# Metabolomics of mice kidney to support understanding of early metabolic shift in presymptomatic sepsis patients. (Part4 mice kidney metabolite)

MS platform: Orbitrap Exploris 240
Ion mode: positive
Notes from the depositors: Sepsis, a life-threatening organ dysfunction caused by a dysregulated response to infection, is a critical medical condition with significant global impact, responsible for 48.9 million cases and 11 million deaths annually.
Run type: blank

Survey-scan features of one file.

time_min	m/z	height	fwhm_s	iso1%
4.28	137.046	1.3e5	4	-
4.28	675.251	3.0e4	4	-
4.29	113.060	1.5e5	130	-
4.29	114.066	9.2e4	3	-
4.29	225.126	9.0e4	6	-
4.29	265.889	4.8e4	244	-
4.29	165.055	3.7e4	7	-
4.29	120.058	3.1e4	6	-
4.29	324.053	3.1e4	7	-
4.29	142.098	2.8e4	11	-
4.29	429.824	2.8e4	69	-
4.29	216.098	2.7e4	8	-
4.29	136.076	2.4e4	124	-
4.30	184.118	4.3e4	13	-
4.30	102.972	3.4e4	27	-
4.30	279.055	3.0e4	7	-
4.32	295.892	5.5e4	69	-
4.32	93.055	5.0e4	14	-
4.32	124.039	3.9e4	84	-
4.32	84.081	2.5e4	83	-
4.32	253.216	2.4e4	80	-
4.34	181.026	5.6e4	4	-
4.34	101.107	3.3e4	13	-
4.35	119.070	7.2e4	14	-
4.35	166.107	2.9e4	3	-
4.35	418.811	2.7e4	61	-
4.36	146.118	4.0e5	10	8
4.36	75.044	9.3e4	16	-
4.36	205.047	3.4e4	11	-
4.37	152.107	4.5e5	7	10
4.41	150.091	4.4e4	7	-
4.44	422.804	3.5e4	84	-
4.45	192.159	3.4e4	8	-
4.48	260.878	3.1e4	50	-
4.53	511.200	6.0e4	2	-
4.53	100.039	2.6e4	84	-
4.53	277.881	2.4e4	80	-
4.54	102.128	7.6e4	98	-
4.54	168.065	2.9e4	43	-
4.56	294.920	3.1e4	85	-
4.56	135.065	2.4e4	12	-
4.59	431.819	7.2e4	80	-
4.60	114.066	1.1e5	20	-
4.60	268.154	4.9e4	9	-
4.60	130.050	4.1e4	89	-
4.60	109.076	3.7e4	30	-
4.63	112.050	1.1e5	12	-
4.63	464.723	4.8e4	85	-
4.64	129.052	2.8e4	18	-
4.65	136.062	1.0e5	24	-
4.66	210.112	1.8e5	9	13
4.66	96.044	1.4e5	39	-
4.66	266.139	4.9e4	14	-
4.66	150.055	2.4e4	12	-
4.68	149.081	1.4e5	4	-
4.68	166.107	8.9e4	3	-
4.68	171.063	7.9e4	3	-
4.68	166.086	3.6e4	17	-
4.69	202.180	2.7e5	9	14
4.69	89.071	7.0e4	175	-
4.70	69.045	5.0e5	13	-
4.70	282.170	2.5e4	15	-
4.72	250.144	1.6e5	9	15
4.72	123.092	1.1e5	22	-
4.72	124.097	3.3e4	19	-
4.74	252.123	1.9e5	10	15
4.74	126.055	3.9e4	244	-
4.74	241.128	2.6e4	13	-
4.75	135.044	5.6e4	7	-
4.75	163.061	3.0e4	9	-
4.76	158.154	1.6e5	14	12
4.76	172.170	7.9e4	6	-
4.76	227.128	3.1e4	243	-
4.76	195.115	2.7e4	4	-
4.77	114.066	9.5e4	12	-
4.78	139.050	8.9e4	20	-
4.78	121.040	4.9e4	19	-
4.80	264.123	3.0e4	13	-
4.80	158.081	2.4e4	51	-
4.81	160.097	2.4e4	47	-
4.82	236.128	3.2e5	12	15
4.82	178.107	3.3e4	6	-
4.83	177.076	8.7e4	18	-
4.84	217.068	1.2e5	17	-
4.84	192.087	3.9e4	10	-
4.87	160.108	3.1e4	19	-
4.87	163.123	2.3e4	13	-
4.89	159.013	1.1e5	113	-
4.90	149.961	8.3e4	145	-
4.93	199.169	3.0e4	243	-
4.94	238.144	3.2e5	14	-
4.94	117.055	1.2e5	22	-
4.94	135.102	5.5e4	4	-
4.94	117.091	3.5e4	5	-
4.94	99.080	2.5e4	3	-
4.95	178.123	1.2e5	9	15
4.95	168.102	3.7e4	12	-
4.95	280.154	2.3e4	10	-
4.96	192.972	3.2e4	80	-
4.96	157.047	2.5e4	25	-
4.98	74.060	2.5e5	64	-
4.98	156.138	2.4e4	24	-
4.98	187.058	2.4e4	23	-
5.00	167.972	2.6e4	74	-
5.01	98.060	4.4e4	42	-
5.01	71.086	2.9e4	190	-
5.04	282.170	5.6e4	8	-
5.05	199.128	6.0e4	3	-
5.05	181.107	4.4e4	12	-
5.07	114.066	1.0e5	21	-
5.07	517.778	3.3e4	51	-
5.11	129.055	2.6e4	39	-
5.11	160.989	2.4e4	4	-
5.12	89.060	4.0e5	4	-
5.13	149.972	3.3e4	66	-
5.15	173.078	1.1e5	11	-
5.15	133.086	1.1e5	11	-
5.15	168.123	1.0e5	10	-
5.16	314.850	6.4e4	60	-
5.16	95.085	3.6e4	34	-
5.16	73.028	3.1e4	86	-
5.16	217.106	2.6e4	4	-
5.18	187.155	4.9e4	7	-
5.18	83.049	2.6e4	55	-
5.18	182.058	2.5e4	11	-
5.20	236.128	2.9e5	10	15
5.20	71.049	5.2e4	4	-
5.20	308.936	2.8e4	67	-
5.21	99.044	2.8e5	4	-
5.22	186.149	2.4e4	8	-
5.23	90.091	4.0e4	85	-
5.23	144.102	3.4e4	85	-
5.24	111.055	3.1e4	228	-
5.26	206.102	2.3e4	5	-
5.27	165.031	2.4e5	8	6
5.27	264.159	5.3e4	4	-
5.27	269.248	3.5e4	243	-
5.27	127.015	2.6e4	7	-
5.28	233.175	4.2e4	244	-
5.28	431.778	2.9e4	83	-
5.29	131.070	1.1e5	11	-
5.29	224.122	1.1e5	25	-
5.29	240.144	1.1e5	7	-
5.29	261.073	3.6e4	22	-
5.31	152.057	1.0e5	7	-
5.31	254.160	3.3e4	20	-
5.32	88.968	1.0e5	69	-
5.32	278.889	4.9e4	55	-
5.32	248.901	4.9e4	83	-
5.32	175.096	3.3e4	15	-
5.32	460.780	2.7e4	70	-
5.32	495.741	2.4e4	75	-
5.33	122.096	9.4e4	7	-
5.33	142.086	3.8e4	19	-
5.33	184.060	3.3e4	15	-
5.33	122.974	3.2e4	69	-
5.34	103.979	4.4e4	124	-
5.34	113.071	3.3e4	86	-
5.35	173.029	3.5e4	65	-
5.35	136.989	2.9e4	47	-
5.37	186.076	3.3e4	12	-
5.38	250.144	3.0e5	7	13
5.38	152.071	3.9e4	88	-
5.39	276.108	1.5e5	10	-
5.39	185.092	3.9e4	7	-
5.39	150.112	2.3e4	84	-
5.40	132.138	4.8e4	11	-
5.40	247.115	3.6e4	7	-
5.42	114.066	1.0e5	9	-
5.42	378.813	2.6e4	51	-
5.43	268.104	3.3e5	7	11
5.43	115.037	5.7e4	40	-
5.43	138.128	4.2e4	17	-
5.43	236.072	3.9e4	45	-
5.43	110.060	2.8e4	86	-
5.43	70.048	2.7e4	52	-
5.43	170.129	2.5e4	8	-
5.44	198.185	4.0e4	244	-
5.44	88.112	3.2e4	16	-
5.47	114.066	9.5e4	3	-
5.47	281.912	4.5e4	60	-
5.48	252.109	3.9e5	5	10
5.48	256.175	1.7e5	3	-
5.48	136.062	9.6e4	7	-
5.49	129.134	3.4e5	2	-
5.49	239.149	2.5e5	3	-
5.50	296.043	1.4e5	5	-
5.50	340.221	8.0e4	4	-
5.50	181.987	6.8e4	47	-
5.50	148.973	4.2e4	117	-
5.50	145.967	2.8e4	132	-
5.51	793.375	4.9e5	3	51
5.51	604.779	2.7e5	2	-
5.51	129.128	2.5e5	3	-
5.51	773.393	2.3e5	3	-
5.51	136.081	2.3e5	3	-
5.51	686.831	2.2e5	2	-
5.51	108.086	2.2e5	2	-
5.51	258.089	1.6e5	3	-
5.51	291.064	1.4e5	4	-
